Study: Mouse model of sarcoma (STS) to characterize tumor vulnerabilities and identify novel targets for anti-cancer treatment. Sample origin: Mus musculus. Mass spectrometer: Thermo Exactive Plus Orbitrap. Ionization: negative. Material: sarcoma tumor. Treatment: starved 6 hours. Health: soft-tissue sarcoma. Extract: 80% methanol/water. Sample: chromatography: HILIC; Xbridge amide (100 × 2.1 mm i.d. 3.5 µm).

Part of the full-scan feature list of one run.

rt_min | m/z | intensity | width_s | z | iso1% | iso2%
9.51 | 400.868 | 2.4e4 | 9 | - | - | -
9.51 | 126.056 | 2.3e4 | 89 | - | - | -
9.51 | 243.015 | 2.2e4 | 9 | - | - | -
9.51 | 164.956 | 2.0e4 | 8 | - | - | -
9.51 | 276.950 | 2.0e4 | 6 | - | - | -
9.51 | 370.935 | 1.9e4 | 6 | - | - | -
9.51 | 120.016 | 1.9e4 | 19 | - | - | -
9.51 | 424.886 | 1.9e4 | 8 | - | - | -
9.51 | 388.994 | 1.7e4 | 10 | - | - | -
9.51 | 281.011 | 1.7e4 | 12 | - | - | -
9.53 | 228.932 | 2.0e5 | 10 | - | - | -
9.53 | 182.989 | 1.8e5 | 13 | - | - | -
9.53 | 256.996 | 1.3e5 | 17 | 1 | 7 | -
9.53 | 198.966 | 1.2e5 | 14 | - | - | -
9.53 | 206.950 | 9.4e4 | 12 | - | - | -
9.53 | 122.968 | 7.6e4 | 13 | - | - | -
9.53 | 294.904 | 6.8e4 | 10 | - | - | -
9.53 | 369.022 | 6.8e4 | 24 | - | - | -
9.53 | 248.940 | 5.3e4 | 13 | - | - | -
9.53 | 224.916 | 4.4e4 | 10 | - | - | -
9.53 | 384.894 | 3.9e4 | 9 | - | - | -
9.53 | 216.976 | 3.1e4 | 9 | - | - | -
9.53 | 202.120 | 2.8e4 | 18 | - | - | -
9.53 | 342.883 | 2.6e4 | 9 | - | - | -
9.53 | 160.962 | 2.5e4 | 10 | - | - | -
9.53 | 222.943 | 2.5e4 | 10 | - | - | -
9.53 | 354.973 | 2.2e4 | 10 | - | - | -
9.53 | 264.960 | 1.9e4 | 9 | - | - | -
9.53 | 367.197 | 1.8e4 | 9 | - | - | -
9.53 | 206.929 | 1.7e4 | 9 | - | - | -
9.53 | 184.986 | 1.7e4 | 79 | - | - | -
9.53 | 272.901 | 1.6e4 | 7 | - | - | -
9.53 | 200.962 | 1.2e4 | 11 | - | - | -
9.53 | 354.904 | 1.1e4 | 5 | - | - | -
9.55 | 239.115 | 1.7e5 | 57 | - | - | -
9.55 | 244.906 | 1.3e5 | 13 | - | - | -
9.55 | 176.044 | 9.0e4 | 28 | - | - | -
9.55 | 240.964 | 7.7e4 | 20 | - | - | -
9.55 | 310.878 | 6.1e4 | 12 | - | - | -
9.55 | 216.929 | 5.5e4 | 20 | - | - | -
9.55 | 302.891 | 4.7e4 | 13 | - | - | -
9.55 | 345.215 | 4.2e4 | 19 | - | - | -
9.55 | 392.881 | 3.2e4 | 8 | - | - | -
9.55 | 280.957 | 2.7e4 | 10 | - | - | -
9.55 | 168.078 | 2.5e4 | 62 | - | - | -
9.55 | 246.063 | 2.4e4 | 37 | - | - | -
9.55 | 240.890 | 2.3e4 | 35 | - | - | -
9.55 | 256.921 | 2.3e4 | 12 | - | - | -
9.55 | 264.979 | 2.2e4 | 7 | - | - | -
9.55 | 280.927 | 2.0e4 | 11 | - | - | -
9.55 | 312.915 | 1.5e4 | 8 | - | - | -
9.55 | 254.932 | 1.5e4 | 11 | - | - | -
9.55 | 264.908 | 1.4e4 | 7 | - | - | -
9.55 | 238.901 | 1.1e4 | 11 | - | - | -
9.55 | 216.037 | 1.1e4 | 8 | - | - | -
9.55 | 391.005 | 7.9e3 | 9 | - | - | -
9.58 | 204.913 | 3.0e5 | 16 | 1 | 4 | 7
9.58 | 114.980 | 6.8e4 | 28 | - | - | -
9.58 | 236.918 | 5.1e4 | 15 | - | - | -
9.58 | 156.955 | 3.5e4 | 7 | - | - | -
9.58 | 141.073 | 2.6e4 | 8 | - | - | -
9.58 | 100.986 | 2.4e4 | 11 | - | - | -
9.58 | 416.842 | 2.4e4 | 8 | - | - | -
9.58 | 158.944 | 2.3e4 | 12 | - | - | -
9.58 | 178.934 | 1.9e4 | 12 | - | - | -
9.58 | 408.855 | 1.5e4 | 12 | - | - | -
9.58 | 162.968 | 1.4e4 | 15 | - | - | -
9.58 | 232.950 | 1.3e4 | 12 | - | - | -
9.58 | 146.046 | 9.6e3 | 87 | - | - | -
9.60 | 350.871 | 2.9e4 | 14 | - | - | -
9.60 | 159.010 | 1.9e4 | 65 | - | - | -
9.60 | 338.942 | 1.7e4 | 11 | - | - | -
9.60 | 314.980 | 1.5e4 | 20 | - | - | -
9.60 | 201.015 | 1.3e4 | 11 | - | - | -
9.60 | 156.984 | 1.3e4 | 11 | - | - | -
9.60 | 196.929 | 1.1e4 | 14 | - | - | -
9.60 | 424.829 | 1.1e4 | 8 | - | - | -
9.60 | 296.931 | 9.8e3 | 17 | - | - | -
9.60 | 136.962 | 8.9e3 | 51 | - | - | -
9.60 | 472.808 | 7.4e3 | 16 | - | - | -
9.62 | 134.973 | 8.8e4 | 22 | - | - | -
9.62 | 214.940 | 5.8e4 | 16 | - | - | -
9.62 | 260.880 | 4.4e4 | 28 | - | - | -
9.62 | 144.975 | 4.3e4 | 18 | - | - | -
9.62 | 198.962 | 3.8e4 | 16 | - | - | -
9.62 | 158.970 | 3.7e4 | 27 | - | - | -
9.62 | 194.947 | 3.2e4 | 27 | - | - | -
9.62 | 326.852 | 2.8e4 | 32 | - | - | -
9.62 | 172.929 | 2.6e4 | 14 | - | - | -
9.62 | 199.007 | 2.3e4 | 21 | - | - | -
9.62 | 366.845 | 2.2e4 | 29 | - | - | -
9.62 | 281.108 | 2.2e4 | 17 | - | - | -
9.62 | 192.018 | 2.1e4 | 23 | - | - | -
9.62 | 240.118 | 2.0e4 | 55 | - | - | -
9.62 | 126.003 | 1.4e4 | 58 | - | - | -
9.62 | 263.476 | 1.3e4 | 57 | - | - | -
9.62 | 152.044 | 1.1e4 | 11 | - | - | -
9.62 | 188.966 | 1.1e4 | 20 | - | - | -
9.62 | 272.970 | 1.0e4 | 21 | - | - | -
9.62 | 212.958 | 8.9e3 | 13 | - | - | -
